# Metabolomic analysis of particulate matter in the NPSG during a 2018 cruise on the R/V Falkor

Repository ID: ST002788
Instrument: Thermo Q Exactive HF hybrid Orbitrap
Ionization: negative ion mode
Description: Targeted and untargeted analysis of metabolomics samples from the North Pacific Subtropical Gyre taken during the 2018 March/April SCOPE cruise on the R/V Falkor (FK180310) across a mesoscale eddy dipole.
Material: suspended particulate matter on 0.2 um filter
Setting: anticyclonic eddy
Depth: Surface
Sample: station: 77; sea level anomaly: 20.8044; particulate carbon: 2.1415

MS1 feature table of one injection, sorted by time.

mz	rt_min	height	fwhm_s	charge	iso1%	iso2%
90.009	6.66	2.0e5	13	-	-	-
135.055	6.66	1.6e5	11	-	-	-
191.092	6.66	1.5e5	50	-	-	-
133.040	6.66	1.3e5	9	-	-	-
119.060	6.66	1.2e5	7	-	-	-
119.024	6.66	9.7e4	9	-	-	-
363.166	6.66	9.2e4	9	-	-	-
61.027	6.68	3.0e5	10	-	-	-
263.114	6.68	2.3e5	22	-	-	-
175.021	6.68	1.7e5	9	-	-	-
101.034	6.68	1.6e5	39	-	-	-
257.140	6.68	1.4e5	28	-	-	-
124.998	6.68	1.1e5	35	-	-	-
203.056	6.68	8.9e4	9	-	-	-
60.967	6.69	6.6e5	10	-	-	-
153.039	6.69	6.3e5	16	-	-	-
61.009	6.69	2.1e5	15	-	-	-
114.935	6.71	4.3e5	9	-	-	-
129.018	6.71	3.1e5	55	-	-	-
102.055	6.71	1.3e5	14	-	-	-
65.013	6.72	7.2e5	8	-	-	-
82.040	6.72	6.6e5	7	-	-	-
92.024	6.72	5.8e5	12	-	-	-
60.870	6.72	5.4e5	11	-	-	-
107.024	6.72	3.3e5	17	-	-	-
111.055	6.72	3.3e5	17	-	-	-
66.009	6.72	3.1e5	23	-	-	-
147.067	6.72	2.7e5	8	-	-	-
124.051	6.72	2.7e5	12	-	-	-
110.035	6.72	2.5e5	7	-	-	-
97.040	6.72	2.0e5	8	-	-	-
165.077	6.72	1.4e5	11	-	-	-
331.177	6.72	1.3e5	13	-	-	-
82.029	6.74	7.3e5	7	-	-	-
68.013	6.74	6.7e5	7	-	-	-
121.051	6.74	6.2e5	7	-	-	-
150.066	6.74	6.1e5	7	-	-	-
166.054	6.74	5.9e5	249	-	-	-
134.035	6.74	5.8e5	7	-	-	-
157.051	6.74	5.7e5	5	-	-	-
123.055	6.74	5.4e5	11	-	-	-
186.078	6.74	4.9e5	4	-	-	-
171.067	6.74	4.8e5	7	-	-	-
122.035	6.74	4.3e5	11	-	-	-
65.997	6.74	4.2e5	11	-	-	-
175.061	6.74	3.8e5	18	-	-	-
138.066	6.74	3.2e5	19	-	-	-
95.024	6.74	3.1e5	18	-	-	-
173.082	6.74	3.1e5	14	-	-	-
93.008	6.74	2.4e5	14	-	-	-
144.056	6.74	2.3e5	6	-	-	-
125.035	6.74	2.2e5	9	-	-	-
108.056	6.74	2.2e5	5	-	-	-
75.008	6.74	2.0e5	87	-	-	-
202.073	6.74	2.0e5	4	-	-	-
134.071	6.74	1.9e5	8	-	-	-
111.019	6.74	1.9e5	16	-	-	-
121.040	6.74	1.8e5	28	-	-	-
149.046	6.74	1.8e5	15	-	-	-
210.078	6.74	1.5e5	8	-	-	-
67.029	6.74	1.2e5	8	-	-	-
76.987	6.74	1.2e5	8	-	-	-
261.098	6.77	9.4e4	20	-	-	-
96.056	6.79	2.3e5	20	-	-	-
99.019	6.79	1.9e5	13	-	-	-
74.024	6.79	1.7e5	13	-	-	-
60.980	6.79	1.6e5	14	-	-	-
111.044	6.79	9.7e4	8	-	-	-
60.967	6.80	5.8e5	18	-	-	-
61.004	6.80	2.3e5	9	-	-	-
154.946	6.82	1.6e5	55	-	-	-
336.889	6.82	1.2e5	7	-	-	-
352.895	6.82	1.0e5	5	-	-	-
121.028	6.83	1.5e5	29	-	-	-
391.198	6.85	1.3e5	10	-	-	-
331.176	6.85	1.1e5	13	-	-	-
173.045	6.86	6.2e5	153	-	-	-
131.035	6.86	3.9e5	7	-	-	-
161.045	6.86	3.1e5	64	-	-	-
117.928	6.86	1.5e5	72	-	-	-
165.019	6.86	1.5e5	56	-	-	-
134.960	6.86	1.2e5	13	-	-	-
124.001	6.86	9.1e4	12	-	-	-
127.039	6.88	3.6e5	98	-	-	-
312.902	6.88	3.1e5	33	-	-	-
130.040	6.89	4.6e5	5	-	-	-
60.947	6.89	3.3e5	38	-	-	-
146.071	6.89	1.8e5	10	-	-	-
60.974	6.89	1.7e5	18	-	-	-
195.905	6.89	1.0e5	15	-	-	-
105.935	6.89	1.0e5	7	-	-	-
194.905	6.91	6.4e5	78	-	-	-
307.140	6.91	2.3e5	37	-	-	-
315.145	6.91	1.2e5	12	-	-	-
227.092	6.91	1.1e5	21	-	-	-
60.870	6.92	6.0e5	9	-	-	-
235.082	6.92	1.3e5	21	-	-	-
219.087	6.94	4.0e5	123	-	-	-
257.140	6.94	1.3e5	16	-	-	-
114.935	6.95	5.2e5	14	-	-	-
